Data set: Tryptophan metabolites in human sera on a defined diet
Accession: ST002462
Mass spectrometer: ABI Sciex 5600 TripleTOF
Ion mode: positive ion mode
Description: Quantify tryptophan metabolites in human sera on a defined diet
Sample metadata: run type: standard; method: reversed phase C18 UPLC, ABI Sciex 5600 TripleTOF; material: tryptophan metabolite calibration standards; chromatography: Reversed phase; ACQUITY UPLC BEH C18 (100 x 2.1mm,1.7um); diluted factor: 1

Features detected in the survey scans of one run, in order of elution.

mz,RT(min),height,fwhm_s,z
113.071,13.92,8.9e1,28,-
293.209,13.92,8.8e1,11,-
257.279,13.92,8.5e1,14,-
351.141,13.92,8.3e1,14,-
241.209,13.92,7.8e1,18,-
132.079,13.92,7.5e1,34,-
144.011,13.92,7.4e1,9,-
296.261,13.92,6.7e1,34,-
81.076,13.92,6.0e1,37,-
99.053,13.92,5.2e1,14,-
335.259,13.95,8.5e1,39,-
186.241,13.95,6.5e1,25,-
135.093,13.95,6.2e1,25,-
263.231,14.03,1.3e2,30,-
327.243,14.03,1.2e2,41,-
213.209,14.03,1.2e2,37,-
277.249,14.03,1.2e2,34,-
155.122,14.03,1.1e2,25,-
166.008,14.03,9.6e1,62,-
208.204,14.03,7.6e1,21,-
93.078,14.03,5.6e1,18,-
135.131,14.03,5.1e1,39,-
270.312,14.11,1.9e2,57,-
355.112,14.11,1.3e2,14,-
267.194,14.11,1.1e2,12,-
123.091,14.11,1.1e2,16,-
326.419,14.11,1.1e2,25,-
119.097,14.11,1.0e2,11,-
105.963,14.11,6.7e1,18,-
144.994,14.11,5.0e1,9,-
161.113,14.15,2.0e2,9,-
203.128,14.15,1.9e2,9,-
225.116,14.15,1.5e2,7,-
183.122,14.15,1.1e2,44,-
337.279,14.26,1.4e2,28,-
359.338,14.26,1.1e2,11,-
218.133,14.30,1.8e2,18,-
261.177,14.30,1.7e2,32,-
281.205,14.30,1.4e2,23,-
191.126,14.30,1.4e2,53,-
372.149,14.30,1.1e2,64,-
214.113,14.30,9.0e1,16,-
155.096,14.30,8.5e1,23,-
153.105,14.30,7.4e1,9,-
110.071,14.30,5.3e1,23,-
226.124,14.34,1.8e2,9,-
125.119,14.34,9.0e1,34,-
327.181,14.34,7.7e1,14,-
227.130,14.34,6.2e1,14,-
261.160,14.38,1.5e2,30,-
211.192,14.41,2.1e2,28,-
284.329,14.41,2.0e2,9,-
285.167,14.41,1.9e2,21,-
395.289,14.41,1.8e2,11,-
177.183,14.41,1.7e2,9,-
341.136,14.41,1.6e2,14,-
461.388,14.41,1.4e2,23,-
144.010,14.41,1.3e2,14,-
215.114,14.41,1.2e2,37,-
223.193,14.41,1.0e2,18,-
225.211,14.41,7.9e1,30,-
97.110,14.41,6.1e1,16,-
233.127,14.45,1.9e2,12,-
251.154,14.45,1.3e2,18,-
107.095,14.49,8.0e1,23,-
197.142,14.49,7.6e1,21,-
211.131,14.53,1.4e2,28,-
268.137,14.53,1.3e2,28,-
293.209,14.53,6.0e1,14,-
115.104,14.57,2.2e2,14,-
125.977,14.57,1.9e2,30,-
241.135,14.57,1.7e2,21,-
321.283,14.57,1.7e2,16,-
157.100,14.57,1.6e2,14,-
103.965,14.57,1.5e2,39,-
185.135,14.57,1.5e2,60,-
101.973,14.57,1.5e2,78,-
265.285,14.57,1.5e2,18,-
235.158,14.57,1.5e2,83,-
178.179,14.57,1.4e2,21,-
332.157,14.57,1.4e2,12,-
249.211,14.57,1.4e2,28,-
181.105,14.57,1.3e2,28,-
343.174,14.57,1.2e2,46,-
223.155,14.57,1.2e2,37,-
200.099,14.57,1.2e2,14,-
307.262,14.57,1.2e2,37,-
309.207,14.57,1.1e2,16,-
178.141,14.57,1.1e2,48,-
253.134,14.57,1.1e2,32,-
301.111,14.57,1.1e2,39,-
113.045,14.57,1.1e2,18,-
137.111,14.57,1.0e2,14,-
240.223,14.57,1.0e2,25,-
169.140,14.57,9.8e1,30,-
207.160,14.57,9.7e1,14,-
130.171,14.57,9.0e1,25,-
115.085,14.57,6.9e1,23,-
126.067,14.57,6.3e1,11,-
89.947,14.57,6.1e1,28,-
